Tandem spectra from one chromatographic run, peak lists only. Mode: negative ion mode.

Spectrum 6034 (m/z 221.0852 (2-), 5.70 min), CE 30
tall | 221.085
medium | 96.960 345.209
short | 69.034 71.050 131.907 147.902 176.859 177.092 345.156 346.212

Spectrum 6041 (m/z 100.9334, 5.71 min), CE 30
tall | 100.933
short | 99.926

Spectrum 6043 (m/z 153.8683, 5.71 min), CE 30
tall | 153.868

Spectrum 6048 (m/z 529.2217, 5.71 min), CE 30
tall | 116.928
medium | 100.933 407.199 445.179 449.210 529.217
short | 142.944 157.062 180.971 197.950 222.981 224.961 225.945 226.976 255.233 374.178 388.194 389.190 391.206 421.215 431.200 480.311

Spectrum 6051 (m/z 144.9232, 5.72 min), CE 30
tall | 100.933
short | 101.934

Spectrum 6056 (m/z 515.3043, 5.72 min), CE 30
tall | 515.302
short | 116.928 125.873 160.842

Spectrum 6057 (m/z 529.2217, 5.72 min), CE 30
tall | 116.928 255.233
medium | 117.928 224.069 408.201 450.213 480.309
short | 100.933 101.934 180.971 181.972 223.983 389.194 390.192 407.198 432.203 446.179 449.207

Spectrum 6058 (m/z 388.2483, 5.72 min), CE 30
tall | 74.025 358.237 388.254
medium | 104.035 124.008 340.226
short | 84.046 129.982 149.876 257.226 326.248 384.660

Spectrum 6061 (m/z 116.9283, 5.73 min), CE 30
tall | 116.928
short | 99.926

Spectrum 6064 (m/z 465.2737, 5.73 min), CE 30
tall | 96.960
medium | 429.296
short | 399.287

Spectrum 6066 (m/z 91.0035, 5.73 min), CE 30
tall | 44.998

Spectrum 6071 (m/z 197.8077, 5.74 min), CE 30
tall | 162.839 197.808
medium | 160.842

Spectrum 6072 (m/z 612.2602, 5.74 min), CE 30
tall | 116.928
short | 117.928

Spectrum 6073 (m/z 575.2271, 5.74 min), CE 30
tall | 100.933
medium | 144.923 279.233
short | 116.928 160.842 267.074 313.237

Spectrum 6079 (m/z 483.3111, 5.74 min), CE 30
tall | 483.312
medium | 255.232
short | 78.959 100.934 116.928 152.995 213.166 256.238 256.986 274.998 352.256 396.223 467.910 468.788

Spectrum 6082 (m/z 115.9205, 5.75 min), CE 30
tall | 115.920
short | 99.926

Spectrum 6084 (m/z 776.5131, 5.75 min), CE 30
tall | 776.511
short | 116.928 160.841 253.217 255.232 496.273 715.572

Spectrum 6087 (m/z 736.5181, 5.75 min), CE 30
tall | 736.517
short | 116.928 241.216 687.547

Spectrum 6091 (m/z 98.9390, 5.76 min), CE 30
tall | 98.939
short | 97.931 98.907 99.009

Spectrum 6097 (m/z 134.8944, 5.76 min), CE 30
tall | 134.894
short | 134.868 134.915 134.921

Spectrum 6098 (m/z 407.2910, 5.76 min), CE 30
tall | 127.051 145.062 345.290
medium | 116.928 128.035 363.300 389.280
short | 84.938 99.926 100.933 101.072 109.041 278.249 345.184 363.200 371.167 389.185

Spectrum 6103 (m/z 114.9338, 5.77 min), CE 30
tall | 114.934
short | 97.931 99.926

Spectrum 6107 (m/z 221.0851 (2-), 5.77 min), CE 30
tall | 221.085
medium | 96.960 345.210
short | 69.035 71.050 79.957 131.908 147.902 176.859 177.913 227.304 346.214

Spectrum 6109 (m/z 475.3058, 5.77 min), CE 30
tall | 429.301
medium | 407.286
short | 127.051 145.062 160.842 339.329 430.305

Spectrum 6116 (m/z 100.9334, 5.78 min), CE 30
tall | 100.933
short | 99.926

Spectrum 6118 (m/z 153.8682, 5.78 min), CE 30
tall | 153.868

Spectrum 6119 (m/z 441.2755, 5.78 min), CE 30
tall | 114.019 131.046 423.264 441.272
medium | 58.030 70.030 96.009 100.933 113.035
short | 51.913 87.056 162.023 164.072 283.245 326.251 395.221 405.264 424.269

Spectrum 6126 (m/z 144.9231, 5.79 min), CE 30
tall | 100.933
short | 101.933 144.923

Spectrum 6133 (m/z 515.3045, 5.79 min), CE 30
tall | 515.303
short | 57.257 116.928

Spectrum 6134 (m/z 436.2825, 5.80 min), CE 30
tall | 436.282
medium | 140.012 196.038 239.238
short | 78.959 101.941 116.929 152.995 221.086 374.190 375.230 390.271 391.284 392.202 393.248 393.309

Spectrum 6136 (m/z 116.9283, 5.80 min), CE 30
tall | 116.928
short | 99.926

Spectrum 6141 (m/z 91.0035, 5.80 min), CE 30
tall | 44.998

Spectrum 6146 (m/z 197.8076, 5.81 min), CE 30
tall | 162.839 197.808
medium | 160.842

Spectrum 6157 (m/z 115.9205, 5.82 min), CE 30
tall | 115.920
short | 99.926

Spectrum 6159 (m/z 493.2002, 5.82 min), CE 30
tall | 100.933
medium | 96.960 115.945 116.928 130.014 281.250 347.268 388.196 413.187 431.200 434.265 435.258 447.349
short | 87.009 125.929 152.997 169.955 170.939 279.234 304.267 432.188 475.194

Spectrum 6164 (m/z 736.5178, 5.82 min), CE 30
tall | 736.517
short | 116.928 687.544

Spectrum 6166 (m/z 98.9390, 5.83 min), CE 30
tall | 98.939
short | 97.931 98.907 99.009

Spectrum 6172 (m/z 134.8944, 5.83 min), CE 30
tall | 134.894
short | 134.867 134.922

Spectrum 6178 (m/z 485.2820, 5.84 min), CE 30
tall | 485.280
short | 53.921 99.926 100.933 399.263 417.275

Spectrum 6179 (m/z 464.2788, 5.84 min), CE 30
tall | 180.066 464.285
medium | 96.960 224.069 420.290
short | 58.030 74.025 78.959 107.050 152.996 163.039 168.043 178.087 190.087 239.238 306.280 328.236 338.253 358.238 375.230 384.262

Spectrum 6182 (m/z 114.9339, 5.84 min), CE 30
tall | 114.934
short | 41.998 97.931 99.926

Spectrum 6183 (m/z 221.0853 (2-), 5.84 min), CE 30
tall | 221.085
medium | 96.960 345.209
short | 57.409 63.076 71.050 85.038 131.906 147.903 150.572 176.859 177.092 177.913 346.212

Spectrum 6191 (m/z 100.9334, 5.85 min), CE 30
tall | 100.933
short | 99.926

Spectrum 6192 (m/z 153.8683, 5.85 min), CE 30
tall | 153.868
short | 153.901

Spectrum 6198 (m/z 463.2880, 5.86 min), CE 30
tall | 463.286
medium | 96.960 327.232 405.230 419.326 420.332
short | 52.977 60.908 112.938 131.082 136.040 143.902 152.996 158.835 180.066 229.196 283.242 292.992 338.252 379.340 444.068

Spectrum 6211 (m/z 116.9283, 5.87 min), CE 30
tall | 116.928
short | 99.926

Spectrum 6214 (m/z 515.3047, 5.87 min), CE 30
tall | 515.303
short | 116.928 295.280 464.314 465.317 466.326 478.460

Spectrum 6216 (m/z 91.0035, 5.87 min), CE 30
tall | 44.998

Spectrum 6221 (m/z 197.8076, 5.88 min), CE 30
tall | 162.839 197.808
medium | 160.842

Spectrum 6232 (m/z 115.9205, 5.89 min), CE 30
tall | 115.920
short | 99.926

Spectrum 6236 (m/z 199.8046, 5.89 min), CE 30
tall | 199.805
medium | 162.839 164.836
short | 99.926

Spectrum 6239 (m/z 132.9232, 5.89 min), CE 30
tall | 115.921
medium | 100.933 132.923
short | 116.920

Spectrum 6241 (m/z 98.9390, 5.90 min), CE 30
tall | 98.939
short | 97.931 98.907 99.009

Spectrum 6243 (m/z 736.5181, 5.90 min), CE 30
tall | 736.517
short | 81.837 687.545

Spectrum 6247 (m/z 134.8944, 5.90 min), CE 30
tall | 134.894
short | 134.867 134.922

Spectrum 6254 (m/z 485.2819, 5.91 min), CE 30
tall | 485.277
short | 53.921 53.926 100.933

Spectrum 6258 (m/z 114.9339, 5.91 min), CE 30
tall | 114.934
short | 41.998 97.931 99.925

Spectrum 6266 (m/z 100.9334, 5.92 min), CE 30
tall | 100.933
short | 99.926

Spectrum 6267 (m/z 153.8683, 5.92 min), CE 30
tall | 153.868

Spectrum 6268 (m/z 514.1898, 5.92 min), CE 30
tall | 116.928
medium | 100.933
short | 99.926 117.928 139.944 142.944 144.034 186.932 416.168 452.188 464.311

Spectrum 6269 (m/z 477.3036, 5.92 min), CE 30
tall | 477.301
medium | 96.960
short | 53.035 98.063 160.841 162.086 162.838 177.092 281.247 431.316 459.184 468.899

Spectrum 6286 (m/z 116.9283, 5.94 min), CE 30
tall | 116.928
short | 99.926

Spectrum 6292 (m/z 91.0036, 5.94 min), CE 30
tall | 44.998

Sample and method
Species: Mus musculus
MS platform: Thermo Orbitrap Exploris 120
Preparation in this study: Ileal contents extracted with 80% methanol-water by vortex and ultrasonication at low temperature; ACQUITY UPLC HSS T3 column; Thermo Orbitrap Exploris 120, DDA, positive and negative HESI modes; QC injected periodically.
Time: 8 weeks
Strain: C57BL/6J
Material: ileal contents
Extract: 80% methanol-water
Treatment: saline control (gavage)
Dose: 0 mg/kg
Data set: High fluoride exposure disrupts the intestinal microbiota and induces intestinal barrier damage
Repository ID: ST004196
